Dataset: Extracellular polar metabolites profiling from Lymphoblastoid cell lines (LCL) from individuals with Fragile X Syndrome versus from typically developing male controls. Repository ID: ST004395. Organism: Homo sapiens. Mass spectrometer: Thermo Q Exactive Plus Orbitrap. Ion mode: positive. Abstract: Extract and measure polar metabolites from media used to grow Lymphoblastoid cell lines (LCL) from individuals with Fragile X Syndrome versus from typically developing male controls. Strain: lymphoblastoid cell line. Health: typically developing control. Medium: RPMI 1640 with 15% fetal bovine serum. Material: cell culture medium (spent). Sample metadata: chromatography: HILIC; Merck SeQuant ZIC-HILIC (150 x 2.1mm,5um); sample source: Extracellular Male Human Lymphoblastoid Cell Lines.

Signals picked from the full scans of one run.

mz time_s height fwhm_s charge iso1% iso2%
242.284 157 1.2e5 20 - - -
234.918 157 3.9e4 22 - - -
121.040 157 3.3e4 26 - - -
236.149 157 2.5e4 12 - - -
178.086 159 1.4e5 26 - - -
238.045 159 6.5e4 29 - - -
173.071 159 5.7e4 12 - - -
186.944 159 3.9e4 22 - - -
188.107 159 3.6e4 25 - - -
71.069 159 3.4e4 17 - - -
759.220 159 3.4e4 9 - - -
160.984 159 3.2e4 33 - - -
311.080 160 6.5e4 17 - - -
124.043 160 4.5e4 7 - - -
154.912 160 3.6e4 31 - - -
116.082 160 3.2e4 7 - - -
94.045 162 5.1e4 94 - - -
227.175 162 5.0e4 33 - - -
142.097 162 4.7e4 91 - - -
173.128 162 4.5e4 23 - - -
181.097 162 4.0e4 10 - - -
141.051 162 3.8e4 33 - - -
184.108 162 3.4e4 23 - - -
200.128 162 3.0e4 13 - - -
127.039 163 4.7e5 12 - - -
152.082 163 1.9e5 20 - - -
142.050 163 1.6e5 13 - - -
249.134 163 1.0e5 22 - - -
100.087 163 3.5e4 26 - - -
76.040 165 1.1e5 33 - - -
251.055 165 3.5e4 6 - - -
237.134 165 3.4e4 22 - - -
140.070 165 2.9e4 12 - - -
569.499 165 2.5e4 26 - - -
133.076 166 4.1e4 35 - - -
196.097 166 4.0e4 15 - - -
369.351 166 3.9e4 32 - - -
130.154 166 3.6e4 38 - - -
113.103 166 3.5e4 39 - - -
157.994 166 3.1e4 17 - - -
204.124 166 2.8e4 13 - - -
146.060 168 6.6e4 17 - - -
178.119 168 4.1e4 15 - - -
141.077 168 3.0e4 20 - - -
138.066 169 2.5e5 16 - - -
138.091 169 6.5e4 33 - - -
163.133 169 3.6e4 45 - - -
111.044 169 3.5e4 45 - - -
149.096 169 2.9e4 15 - - -
133.134 169 2.7e4 12 - - -
388.341 170 4.1e4 103 - - -
227.111 170 3.4e4 12 - - -
219.058 172 4.8e4 10 - - -
74.099 172 4.4e4 25 - - -
113.112 172 3.6e4 25 - - -
173.074 172 3.2e4 9 - - -
685.202 172 3.0e4 25 - - -
138.128 172 2.8e4 17 - - -
346.310 172 2.5e4 10 - - -
198.185 172 2.3e4 13 - - -
429.278 173 3.4e4 29 - - -
197.128 173 2.6e4 22 - - -
142.159 173 2.5e4 12 - - -
144.927 175 9.4e4 49 - - -
168.123 175 4.9e4 15 - - -
759.221 175 3.5e4 39 - - -
116.082 175 3.2e4 15 - - -
81.058 175 3.0e4 10 - - -
150.112 175 2.9e4 17 - - -
902.812 175 2.5e4 17 - - -
194.154 175 2.4e4 10 - - -
151.096 176 4.3e5 20 1 6 -
120.056 176 4.8e4 28 - - -
83.050 176 3.6e4 38 - - -
210.076 176 2.8e4 20 - - -
265.075 178 1.3e5 13 - - -
175.086 178 1.1e5 16 - - -
74.098 178 7.6e4 7 - - -
130.065 178 3.6e4 23 - - -
181.097 178 3.4e4 19 - - -
155.047 178 3.2e4 23 - - -
166.032 178 3.1e4 10 - - -
113.112 178 3.0e4 17 - - -
115.954 178 2.5e4 20 - - -
107.967 179 7.4e4 49 - - -
161.071 179 4.9e4 20 - - -
74.080 179 4.7e4 32 - - -
124.041 179 4.7e4 20 - - -
145.985 179 3.4e4 10 - - -
200.128 179 3.0e4 10 - - -
260.185 181 2.4e5 44 - - -
221.017 181 1.0e5 23 - - -
116.053 181 6.8e4 28 - - -
436.341 181 2.9e4 19 - - -
106.065 181 2.9e4 10 - - -
176.143 181 2.6e4 15 - - -
75.094 181 2.5e4 9 - - -
298.041 182 5.1e4 22 - - -
182.092 182 3.8e4 35 - - -
395.107 182 3.1e4 10 - - -
